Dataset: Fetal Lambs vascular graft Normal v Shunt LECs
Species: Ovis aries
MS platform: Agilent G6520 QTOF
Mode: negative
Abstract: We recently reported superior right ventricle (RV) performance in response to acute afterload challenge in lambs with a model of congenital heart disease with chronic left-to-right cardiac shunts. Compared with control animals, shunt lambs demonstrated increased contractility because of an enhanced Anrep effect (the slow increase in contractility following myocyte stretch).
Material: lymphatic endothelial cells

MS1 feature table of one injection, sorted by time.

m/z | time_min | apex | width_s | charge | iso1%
646.883 | 5.93 | 1.6e3 | 13 | - | -
300.106 | 5.93 | 1.6e3 | 18 | - | -
842.776 | 5.93 | 1.4e3 | 11 | - | -
706.825 | 5.93 | 1.4e3 | 6 | - | -
217.004 | 5.94 | 4.1e3 | 43 | - | -
620.849 | 5.94 | 4.1e3 | 25 | - | -
127.049 | 5.94 | 3.5e3 | 19 | - | -
666.912 | 5.94 | 3.1e3 | 8 | - | -
320.970 | 5.94 | 2.7e3 | 5 | - | -
598.807 | 5.94 | 2.6e3 | 18 | - | -
726.868 | 5.94 | 2.2e3 | 7 | - | -
714.733 | 5.94 | 2.1e3 | 13 | - | -
640.752 | 5.94 | 1.9e3 | 19 | - | -
431.137 | 5.94 | 1.7e3 | 14 | - | -
662.794 | 5.94 | 1.7e3 | 26 | - | -
412.838 | 5.94 | 1.6e3 | 19 | - | -
746.769 | 5.94 | 1.5e3 | 8 | - | -
410.981 | 5.94 | 1.5e3 | 9 | - | -
368.947 | 5.94 | 1.4e3 | 9 | - | -
678.807 | 5.96 | 3.7e3 | 28 | - | -
400.892 | 5.96 | 3.0e3 | 13 | - | -
760.799 | 5.96 | 2.5e3 | 12 | - | -
408.915 | 5.96 | 2.5e3 | 8 | - | -
145.999 | 5.96 | 2.3e3 | 94 | - | -
564.894 | 5.96 | 2.2e3 | 26 | - | -
342.946 | 5.96 | 2.1e3 | 12 | - | -
606.837 | 5.96 | 2.0e3 | 38 | - | -
628.880 | 5.96 | 1.9e3 | 19 | - | -
309.068 | 5.96 | 1.8e3 | 8 | - | -
125.010 | 5.96 | 1.6e3 | 14 | - | -
691.979 | 5.96 | 1.5e3 | 13 | - | -
468.915 | 5.96 | 1.4e3 | 11 | - | -
518.830 | 5.96 | 1.3e3 | 8 | - | -
456.850 | 5.98 | 4.5e3 | 57 | - | -
702.836 | 5.98 | 3.3e3 | 15 | - | -
676.810 | 5.98 | 2.5e3 | 12 | - | -
738.765 | 5.98 | 2.3e3 | 19 | - | -
704.835 | 5.98 | 1.9e3 | 9 | - | -
958.966 | 5.98 | 1.3e3 | 21 | - | -
263.034 | 5.99 | 4.4e3 | 57 | - | -
596.807 | 5.99 | 4.1e3 | 19 | - | -
656.764 | 5.99 | 3.6e3 | 48 | - | -
618.849 | 5.99 | 3.2e3 | 10 | - | -
1030.010 | 5.99 | 2.7e3 | 70 | - | -
464.883 | 5.99 | 2.4e3 | 27 | - | -
436.866 | 5.99 | 2.1e3 | 19 | - | -
658.759 | 5.99 | 2.1e3 | 9 | - | -
298.924 | 5.99 | 1.4e3 | 17 | - | -
605.992 | 5.99 | 1.4e3 | 10 | - | -
300.878 | 6.01 | 3.1e3 | 69 | - | -
594.811 | 6.01 | 2.7e3 | 32 | - | -
758.786 | 6.01 | 1.8e3 | 12 | - | -
820.745 | 6.01 | 1.5e3 | 10 | - | -
362.895 | 6.01 | 1.3e3 | 17 | - | -
181.010 | 6.01 | 1.3e3 | 16 | - | -
302.874 | 6.03 | 2.7e3 | 42 | - | -
652.773 | 6.03 | 2.6e3 | 27 | - | -
296.925 | 6.03 | 2.0e3 | 38 | - | -
300.990 | 6.03 | 2.0e3 | 59 | - | -
522.843 | 6.03 | 2.0e3 | 23 | - | -
382.882 | 6.03 | 1.9e3 | 35 | - | -
796.715 | 6.03 | 1.7e3 | 10 | - | -
598.800 | 6.04 | 2.7e3 | 20 | - | -
680.798 | 6.04 | 2.7e3 | 8 | - | -
384.877 | 6.04 | 2.1e3 | 39 | - | -
176.928 | 6.04 | 2.0e3 | 74 | - | -
237.089 | 6.04 | 1.3e3 | 10 | - | -
536.856 | 6.06 | 4.3e3 | 47 | - | -
377.084 | 6.06 | 3.3e3 | 34 | - | -
179.013 | 6.06 | 3.0e3 | 28 | - | -
608.684 | 6.06 | 2.8e3 | 10 | - | -
482.896 | 6.06 | 2.3e3 | 19 | - | -
296.839 | 6.06 | 1.6e3 | 44 | - | -
379.082 | 6.06 | 1.3e3 | 23 | - | -
454.853 | 6.08 | 3.6e3 | 57 | - | -
644.876 | 6.08 | 3.2e3 | 11 | - | -
714.723 | 6.08 | 2.1e3 | 9 | - | -
498.800 | 6.08 | 1.6e3 | 14 | - | -
662.779 | 6.08 | 1.4e3 | 10 | - | -
242.917 | 6.09 | 2.0e3 | 28 | - | -
194.878 | 6.09 | 1.7e3 | 58 | - | -
318.889 | 6.11 | 4.1e3 | 42 | - | -
458.854 | 6.11 | 2.5e3 | 10 | - | -
570.768 | 6.11 | 1.9e3 | 52 | - | -
256.851 | 6.11 | 1.5e3 | 37 | - | -
692.681 | 6.11 | 1.5e3 | 12 | - | -
576.763 | 6.11 | 1.4e3 | 10 | - | -
724.895 | 6.11 | 1.4e3 | 7 | - | -
772.675 | 6.11 | 1.3e3 | 20 | - | -
600.809 | 6.11 | 1.3e3 | 13 | - | -
632.723 | 6.13 | 3.5e3 | 43 | - | -
400.895 | 6.13 | 2.7e3 | 17 | - | -
712.735 | 6.13 | 2.3e3 | 12 | - | -
408.912 | 6.13 | 1.9e3 | 8 | - | -
258.850 | 6.13 | 1.5e3 | 21 | - | -
596.810 | 6.14 | 3.7e3 | 25 | - | -
654.765 | 6.14 | 3.6e3 | 25 | - | -
512.812 | 6.14 | 3.1e3 | 52 | - | -
700.858 | 6.14 | 2.2e3 | 15 | - | -
1040.037 | 6.14 | 2.1e3 | 119 | - | -
